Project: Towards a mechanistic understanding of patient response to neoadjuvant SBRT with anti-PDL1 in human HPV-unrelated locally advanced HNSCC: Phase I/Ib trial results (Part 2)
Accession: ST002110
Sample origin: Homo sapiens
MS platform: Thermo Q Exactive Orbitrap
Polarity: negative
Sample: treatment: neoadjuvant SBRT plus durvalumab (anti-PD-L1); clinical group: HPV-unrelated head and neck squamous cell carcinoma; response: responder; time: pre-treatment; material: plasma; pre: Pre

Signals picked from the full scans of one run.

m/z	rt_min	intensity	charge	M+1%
212.002	0.69	5.6e5	-	-
197.067	0.69	3.3e5	-	-
280.078	0.69	3.1e5	-	-
238.077	0.69	3.0e5	-	-
263.104	0.69	2.8e5	-	-
194.045	0.69	2.6e5	-	-
362.081	0.69	2.5e5	-	-
211.058	0.69	2.4e5	-	-
197.042	0.69	2.4e5	-	-
248.054	0.69	2.3e5	-	-
262.070	0.69	2.3e5	-	-
260.023	0.69	2.2e5	-	-
178.050	0.69	2.1e5	-	-
148.043	0.69	1.9e5	-	-
266.062	0.69	1.9e5	-	-
294.094	0.69	1.7e5	-	-
131.070	0.69	1.7e5	-	-
188.985	0.69	1.7e5	-	-
348.068	0.69	1.7e5	-	-
246.007	0.69	1.6e5	-	-
146.081	0.69	1.6e5	-	-
141.016	0.69	3.4e7	1	4
127.000	0.69	2.1e7	1	3
291.007	0.69	4.0e6	1	7
305.023	0.69	3.5e6	1	8
223.019	0.69	3.1e6	1	6
209.004	0.69	2.6e6	-	-
373.010	0.69	2.6e6	1	8
276.992	0.69	2.4e6	1	7
358.995	0.69	2.0e6	1	9
164.071	0.69	1.6e6	1	7
230.996	0.69	1.6e6	1	8
156.990	0.69	1.5e6	1	4
455.014	0.69	1.1e6	1	11
388.985	0.69	1.0e6	1	9
440.998	0.69	9.4e5	1	11
306.981	0.69	8.0e5	1	8
312.823	0.69	8.0e5	-	-
374.969	0.69	7.8e5	-	-
320.997	0.69	7.5e5	1	7
403.000	0.69	6.7e5	1	13
470.987	0.69	6.3e5	1	15
121.028	0.69	5.8e5	1	6
523.001	0.69	5.7e5	1	13
537.016	0.69	5.6e5	1	14
538.975	0.69	4.8e5	1	12
552.991	0.69	4.8e5	1	13
485.003	0.69	4.1e5	1	15
605.004	0.69	3.0e5	-	-
620.978	0.69	2.9e5	1	17
634.994	0.69	2.8e5	1	11
232.059	0.69	2.7e5	-	-
246.075	0.69	2.5e5	-	-
619.020	0.69	2.5e5	1	20
567.006	0.69	2.5e5	-	-
127.995	0.69	2.2e5	-	-
224.978	0.69	2.0e5	-	-
702.981	0.69	2.0e5	-	-
486.961	0.69	1.7e5	-	-
100.932	0.69	1.6e5	-	-
194.988	0.70	1.3e6	-	-
142.974	0.70	8.8e5	-	-
456.972	0.70	5.5e5	1	14
187.006	0.70	5.0e5	-	-
203.082	0.70	4.3e5	-	-
524.959	0.70	3.9e5	-	-
145.097	0.70	2.9e5	-	-
238.994	0.70	2.2e5	-	-
404.958	0.70	2.0e5	-	-
554.949	0.70	1.8e5	-	-
568.965	0.70	1.8e5	-	-
91.029	0.71	1.8e5	-	-
426.982	0.72	6.0e5	-	-
292.966	0.72	5.0e5	1	6
360.953	0.72	4.3e5	1	9
442.956	0.72	3.6e5	-	-
97.039	0.72	3.1e5	-	-
494.970	0.72	2.6e5	-	-
606.962	0.72	2.4e5	-	-
590.988	0.72	2.3e5	-	-
344.979	0.72	1.1e6	1	8
508.985	0.72	4.1e5	-	-
412.967	0.72	3.1e5	-	-
592.947	0.74	1.8e5	-	-
262.976	0.75	1.2e6	1	6
330.964	0.75	5.2e5	1	7
510.943	0.75	2.3e5	-	-
278.950	0.75	2.2e5	-	-
346.937	0.75	1.9e5	-	-
428.940	0.75	1.8e5	-	-
112.984	0.77	7.6e6	1	2
248.960	0.77	6.2e5	1	4
180.972	0.77	6.0e5	-	-
316.948	0.77	2.4e5	-	-
181.009	0.77	1.8e5	-	-
316.984	0.77	1.7e5	-	-
128.958	0.79	4.2e5	-	-
166.993	0.79	2.7e5	-	-
220.965	0.79	2.3e5	-	-
234.981	0.79	2.0e5	-	-
302.969	0.79	2.0e5	-	-
99.005	0.79	6.9e5	1	2
152.977	0.79	3.4e5	-	-
232.965	0.79	2.4e5	-	-
286.937	0.79	2.3e5	-	-
84.989	0.80	6.8e5	-	-
218.949	0.80	5.7e5	1	3
190.954	0.80	4.5e5	-	-
234.924	0.80	2.9e5	-	-
258.942	0.80	2.0e5	-	-
206.928	0.81	2.1e5	-	-
162.959	0.83	2.9e5	-	-
100.998	0.85	2.8e5	-	-
180.066	0.88	5.9e5	1	9
130.086	0.88	3.0e6	1	7
198.074	0.88	1.7e5	-	-
134.893	0.98	6.9e5	-	-
136.890	1.01	2.3e5	-	-
94.979	1.02	2.2e5	-	-
91.029	1.09	2.1e5	-	-
91.029	1.21	1.9e5	-	-
129.054	1.25	4.4e5	1	6
230.012	1.25	3.0e5	1	9
91.029	1.25	1.8e5	-	-
91.029	1.36	2.1e5	-	-
164.071	1.37	6.7e5	1	9
92.024	1.37	2.4e5	-	-
91.029	1.41	1.7e5	-	-
91.029	1.44	1.8e5	-	-
91.029	1.60	1.9e5	-	-
126.904	1.69	4.3e6	-	-
103.013	1.69	1.1e6	1	2
312.823	1.69	8.1e5	1	2
115.050	1.69	4.4e5	1	4
98.023	1.69	3.7e5	-	-
113.034	1.69	3.6e5	-	-
86.023	1.69	3.0e5	-	-
75.007	1.69	2.5e5	-	-
380.714	1.69	2.5e5	-	-
74.023	1.69	2.3e5	1	2
85.003	1.69	2.3e5	1	2
83.024	1.73	2.2e6	1	3
109.039	1.73	4.5e5	1	5
263.104	1.73	3.6e5	-	-
91.029	1.73	2.9e5	-	-
82.028	1.73	2.7e5	-	-
203.082	1.74	8.6e6	1	12
172.990	1.74	2.2e6	1	7
271.070	1.74	4.5e5	-	-
174.055	1.74	1.9e5	-	-
179.056	1.74	2.6e6	1	7
224.061	1.74	1.4e6	2	21
212.002	1.74	1.3e6	-	-
349.167	1.74	3.6e5	2	37
150.055	1.75	6.4e6	1	9
314.107	1.75	5.4e5	1	19
256.155	1.75	2.3e5	-	-
178.066	1.75	2.1e5	-	-
311.666	1.75	2.1e5	-	-
188.951	1.75	1.9e5	-	-
187.006	1.75	5.7e7	1	7
230.996	1.75	1.4e7	1	8
151.039	1.75	9.3e5	-	-
121.028	1.75	8.5e5	1	8
254.623	1.75	6.4e5	2	37
107.048	1.75	4.9e5	-	-
263.628	1.75	3.5e5	2	29
279.614	1.75	2.8e5	2	30
270.171	1.75	2.5e5	-	-
79.955	1.75	2.3e5	-	-
185.074	1.75	1.9e5	-	-
174.955	1.76	9.3e5	1	3
168.988	1.76	9.0e5	-	-
188.971	1.76	5.9e5	1	4
157.086	1.76	5.0e5	1	10
212.979	1.76	3.0e5	-	-
206.942	1.76	2.6e5	-	-
217.002	1.76	2.2e5	-	-
188.006	1.76	2.0e5	-	-
280.622	1.76	1.8e5	2	32
255.631	1.77	3.4e5	-	-
353.160	1.77	2.4e5	-	-
158.977	1.77	1.7e5	1	14
199.006	1.77	1.7e5	-	-
201.022	1.77	7.0e6	1	8
171.102	1.79	6.6e5	1	9
221.081	1.79	4.6e5	-	-
124.050	1.79	1.9e5	-	-
159.102	1.80	2.7e5	1	9
259.028	1.80	2.5e5	-	-
185.118	1.80	6.1e5	1	10
214.144	1.80	5.6e5	1	10
299.044	1.80	5.5e5	-	-
248.080	1.80	2.1e5	2	24
221.067	1.80	1.7e5	-	-
239.077	1.81	5.1e6	1	4
285.083	1.81	3.2e6	1	10
299.099	1.81	1.2e6	1	8
367.158	1.81	1.2e6	1	19
116.927	1.81	1.1e6	-	-
215.128	1.81	5.4e5	1	10
275.054	1.81	4.5e5	-	-
240.077	1.81	3.7e5	1	18
277.051	1.81	1.6e5	-	-
397.205	1.82	1.7e5	-	-
369.174	1.83	4.3e5	1	22
448.307	1.84	1.9e5	1	26
239.091	1.85	1.0e6	1	14
228.160	1.85	7.5e5	1	11
173.117	1.86	7.6e5	1	9
115.075	1.86	2.4e5	1	6
290.197	1.86	1.7e5	-	-
187.133	1.86	1.6e5	1	9
540.331	1.87	5.5e5	1	26
241.144	1.87	2.4e5	1	14
554.346	1.87	2.4e5	1	33
144.044	1.88	1.1e6	1	8
229.144	1.89	5.7e5	1	12
182.988	1.89	3.3e5	-	-
242.176	1.89	6.8e6	1	14
568.362	1.89	4.5e5	1	30
134.893	1.89	4.0e5	-	-
106.040	1.90	1.8e6	1	5
221.121	1.90	1.7e6	1	8
207.105	1.90	5.9e5	1	8
582.378	1.90	2.4e5	1	33
407.208	1.91	2.5e5	-	-
277.184	1.92	5.3e5	1	16
265.148	1.94	2.0e6	1	13
297.153	1.94	4.6e5	1	17
291.200	1.94	2.8e5	1	15
311.169	1.96	1.5e6	1	18
243.160	1.96	1.2e6	1	13
309.174	1.96	2.7e5	1	14
129.091	1.97	2.5e5	1	8
351.203	1.97	2.2e5	1	16
91.029	1.97	2.1e5	-	-
540.331	1.98	1.6e6	1	28
554.346	1.98	1.4e6	1	29
325.184	1.98	1.3e6	1	18
293.179	1.98	2.7e5	-	-
165.091	1.99	1.9e5	1	9
339.200	2.00	5.7e5	1	21
293.176	2.02	3.4e5	1	17
566.346	2.02	2.6e5	1	29
580.362	2.02	1.9e5	1	32
239.059	2.05	2.4e5	-	-
143.107	2.06	3.6e5	1	8
157.122	2.14	9.6e5	-	-
100.998	2.16	7.7e5	-	-
171.138	2.21	1.8e6	-	-
131.035	2.26	4.4e6	1	7
90.008	2.26	3.9e6	1	4
147.030	2.26	2.9e6	1	6
120.019	2.26	2.7e6	-	-
92.024	2.26	2.6e6	1	4
122.035	2.26	2.0e6	-	-
108.019	2.26	1.9e6	1	4
93.008	2.26	1.9e6	1	4
124.014	2.26	1.8e6	1	4
117.019	2.26	1.7e6	1	4
116.024	2.26	1.7e6	-	-
141.019	2.26	1.7e6	-	-
65.013	2.26	1.4e6	-	-
157.051	2.26	1.3e6	-	-
170.046	2.26	1.3e6	-	-
143.035	2.26	1.3e6	-	-
134.035	2.26	1.2e6	-	-
145.014	2.26	1.2e6	1	5
159.030	2.26	1.2e6	1	7
99.019	2.26	1.1e6	-	-
118.003	2.26	1.1e6	1	4
104.024	2.26	1.0e6	1	5
133.014	2.26	9.9e5	-	-
156.030	2.26	9.8e5	1	6
174.041	2.26	9.4e5	-	-
155.035	2.26	8.4e5	-	-
132.019	2.26	8.3e5	-	-
161.046	2.26	8.1e5	-	-
66.008	2.26	8.1e5	-	-
142.015	2.26	7.6e5	1	6
158.046	2.26	6.9e5	-	-
182.046	2.26	6.9e5	-	-
144.019	2.26	6.5e5	-	-
102.008	2.26	6.4e5	-	-
103.016	2.26	6.4e5	-	-
94.003	2.26	6.1e5	-	-
186.041	2.26	6.0e5	1	8
130.027	2.26	5.9e5	-	-
69.008	2.26	5.7e5	-	-
107.011	2.26	5.6e5	-	-
172.025	2.26	5.5e5	-	-
80.000	2.26	5.5e5	-	-
135.030	2.26	5.5e5	-	-
89.013	2.26	5.5e5	-	-
173.046	2.26	5.4e5	-	-
146.035	2.26	5.3e5	-	-
97.003	2.26	5.3e5	-	-
107.024	2.26	5.2e5	-	-
146.046	2.26	4.9e5	-	-
144.043	2.26	4.8e5	-	-
123.030	2.26	4.7e5	-	-
163.025	2.26	4.7e5	-	-
65.997	2.26	4.6e5	-	-
149.046	2.26	4.6e5	-	-
171.030	2.26	4.0e5	-	-
138.030	2.26	3.9e5	-	-
121.027	2.26	3.9e5	-	-
98.011	2.26	3.9e5	-	-
119.035	2.26	3.8e5	-	-
198.041	2.26	3.7e5	-	-
136.014	2.26	3.7e5	-	-
184.026	2.26	3.4e5	-	-
136.050	2.26	3.3e5	-	-
195.042	2.26	3.2e5	-	-
128.012	2.26	3.2e5	-	-
121.014	2.26	3.1e5	-	-
166.015	2.26	3.1e5	-	-
167.035	2.26	3.0e5	-	-
132.030	2.26	3.0e5	-	-
106.003	2.26	3.0e5	-	-
148.050	2.26	2.9e5	-	-
200.057	2.26	2.9e5	-	-
157.014	2.26	2.9e5	-	-
133.998	2.26	2.9e5	-	-
158.010	2.26	2.9e5	-	-
160.025	2.26	2.8e5	-	-
109.003	2.26	2.8e5	-	-
110.035	2.26	2.8e5	-	-
150.030	2.26	2.7e5	-	-
169.038	2.26	2.7e5	-	-
82.016	2.26	2.7e5	-	-
68.013	2.26	2.6e5	-	-
211.073	2.26	2.6e5	-	-
123.019	2.26	2.5e5	-	-
183.030	2.26	2.4e5	-	-
140.024	2.26	2.3e5	-	-
194.046	2.26	2.3e5	-	-
175.025	2.26	2.3e5	-	-
162.041	2.26	2.3e5	-	-
146.022	2.26	2.3e5	-	-
148.014	2.26	2.2e5	-	-
190.036	2.26	2.2e5	-	-
111.019	2.26	2.1e5	-	-
199.037	2.26	2.1e5	-	-
175.061	2.26	2.1e5	-	-
154.027	2.26	2.1e5	-	-
151.025	2.26	2.0e5	-	-
171.041	2.26	2.0e5	-	-
223.073	2.26	1.9e5	-	-
225.052	2.26	1.9e5	-	-
149.009	2.26	1.9e5	-	-
155.023	2.26	1.9e5	-	-
132.006	2.26	1.9e5	-	-
161.009	2.26	1.9e5	-	-
177.041	2.26	1.8e5	-	-
135.019	2.26	1.8e5	-	-
114.008	2.26	1.7e5	-	-
221.058	2.26	1.7e5	-	-
96.008	2.26	1.7e5	-	-
160.050	2.26	1.6e5	-	-
103.016	2.28	4.5e5	-	-
144.030	2.28	3.3e5	-	-
79.029	2.28	1.7e5	-	-
160.062	2.28	1.7e5	-	-
95.024	2.29	4.5e5	-	-
212.057	2.29	1.7e5	-	-
165.041	2.29	2.3e5	-	-
103.016	2.32	4.7e5	-	-
98.023	2.32	2.3e5	-	-
169.015	2.32	1.9e5	-	-
169.051	2.32	3.9e5	-	-
142.040	2.32	3.5e5	-	-
158.035	2.32	3.3e5	-	-
185.046	2.32	2.4e5	-	-
160.014	2.32	1.8e5	-	-
168.030	2.35	5.6e5	-	-
188.057	2.35	3.8e5	-	-
197.057	2.35	3.6e5	1	10
183.041	2.35	3.1e5	-	-
213.052	2.35	2.9e5	-	-
144.055	2.35	2.8e5	-	-
209.057	2.35	2.7e5	-	-
180.031	2.35	2.2e5	-	-
148.025	2.35	2.1e5	-	-
207.042	2.35	2.0e5	-	-
185.057	2.35	1.9e5	-	-
154.027	2.35	1.7e5	-	-
103.016	2.37	4.8e5	-	-
199.170	2.40	6.8e5	-	-
114.008	2.40	1.6e5	-	-
275.201	2.40	2.2e5	-	-
225.185	2.43	5.3e5	-	-
213.185	2.52	2.2e5	-	-
277.217	2.54	3.4e6	1	20
103.016	2.56	3.0e5	-	-
103.016	2.64	3.2e5	-	-
303.233	2.65	3.0e5	-	-
227.201	2.66	3.9e6	1	15
253.217	2.69	7.4e6	1	18
